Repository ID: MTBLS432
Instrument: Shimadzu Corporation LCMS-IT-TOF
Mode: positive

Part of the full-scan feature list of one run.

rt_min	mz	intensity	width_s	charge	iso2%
3.80	227.995	2.4e5	4	-	-
3.81	331.065	5.3e5	6	-	-
3.81	263.023	3.0e5	3	-	-
3.86	336.069	4.1e5	4	-	-
3.86	345.079	2.6e5	6	-	-
3.93	263.023	2.5e5	10	-	-
3.95	227.019	5.2e5	5	-	-
4.00	305.045	1.5e6	4	-	-
4.01	188.093	2.9e5	5	-	-
4.01	295.091	1.4e5	4	-	-
4.03	203.000	2.7e5	8	-	-
4.03	273.109	1.8e5	11	-	-
4.05	365.017	7.2e6	4	-	-
4.05	381.012	4.8e5	23	-	-
4.06	353.084	5.6e5	5	-	-
4.06	176.038	3.1e5	3	-	-
4.06	478.102	2.7e5	6	-	-
4.08	301.058	5.0e6	4	1	-
4.08	244.027	3.3e5	7	-	-
4.10	244.031	2.1e5	9	-	-
4.11	463.102	1.2e6	4	-	-
4.11	495.072	4.7e5	9	-	-
4.11	424.037	3.9e5	8	-	-
4.11	179.034	2.4e5	11	-	-
4.11	190.982	1.5e5	7	-	-
4.13	188.986	2.4e6	22	-	-
4.15	400.962	6.3e5	15	1	-
4.15	279.996	2.2e5	8	-	-
4.20	274.002	3.9e5	3	-	-
4.21	189.988	2.3e5	19	-	-
4.23	331.102	2.9e5	4	-	-
4.25	220.062	5.1e5	4	-	-
4.25	232.977	2.0e5	8	-	-
4.26	229.119	4.3e5	4	-	-
4.26	345.080	3.0e5	4	-	-
4.30	324.094	1.1e6	4	-	-
4.30	515.089	1.4e5	6	-	-
4.31	475.066	5.6e5	4	-	-
4.31	232.973	1.7e5	7	-	-
4.33	305.044	6.7e5	4	1	-
4.33	174.078	2.5e5	4	-	-
4.33	285.024	1.6e5	5	-	-
4.38	315.070	5.6e5	6	-	-
4.40	259.129	3.3e5	3	-	-
4.46	225.087	4.8e5	5	-	-
4.53	261.007	2.2e5	6	-	-
4.55	437.216	6.3e6	4	-	-
4.55	218.103	2.6e6	4	-	-
4.55	343.103	1.1e6	4	-	-
4.55	332.095	7.1e5	5	-	-
4.55	471.160	5.4e5	4	-	-
4.56	355.065	3.3e5	5	-	-
4.58	279.107	2.3e5	5	-	-
4.58	303.072	2.3e5	4	-	-
4.65	261.003	2.1e5	6	-	-
4.68	380.061	1.7e7	4	-	-
4.68	382.067	8.6e5	3	-	-
4.68	249.000	7.6e5	8	1	-
4.68	233.012	4.2e5	10	-	-
4.68	380.419	2.9e5	4	-	-
4.68	247.994	2.8e5	5	-	-
4.71	315.069	3.9e5	8	-	-
4.73	357.083	1.6e7	6	1	4
4.73	401.107	4.9e6	5	1	-
4.73	715.172	8.7e5	5	-	-
4.73	357.523	4.1e5	5	-	-
4.73	357.431	2.9e5	5	-	-
4.73	737.149	2.2e5	4	-	-
4.75	365.016	7.0e5	30	-	-
4.76	246.993	4.3e6	6	-	-
4.76	379.064	5.6e5	6	-	-
4.76	247.992	4.1e5	3	-	-
4.76	194.043	3.3e5	6	-	-
4.83	303.071	6.4e5	7	1	-
4.83	402.041	5.5e5	5	-	-
4.85	277.001	3.8e5	4	-	-
4.85	308.077	1.9e5	7	-	-
4.86	296.131	7.2e5	5	-	-
4.86	591.266	6.3e5	3	-	-
4.86	363.115	1.5e5	5	-	-
4.88	347.094	1.5e5	6	-	-
4.90	355.068	2.1e5	7	-	-
4.90	176.001	1.5e5	4	-	-
4.91	513.154	5.3e5	4	-	-
4.91	366.017	1.6e5	8	-	-
4.93	217.016	1.0e6	4	-	-
4.93	509.095	2.1e5	6	-	-
4.95	469.130	1.8e5	7	-	-
4.96	530.983	2.2e5	3	-	-
4.98	546.002	2.1e5	3	-	-
4.98	340.965	1.7e5	5	-	-
4.98	560.979	1.4e5	3	-	-
5.00	262.011	1.1e6	5	-	-
5.00	523.023	9.5e5	5	1	-
5.00	172.990	9.2e5	21	-	-
5.01	493.008	7.8e5	5	-	-
5.03	230.997	7.2e6	6	1	7
5.03	514.992	5.4e5	6	1	-
5.05	399.091	2.2e5	4	-	-
5.08	366.078	3.3e5	4	-	-
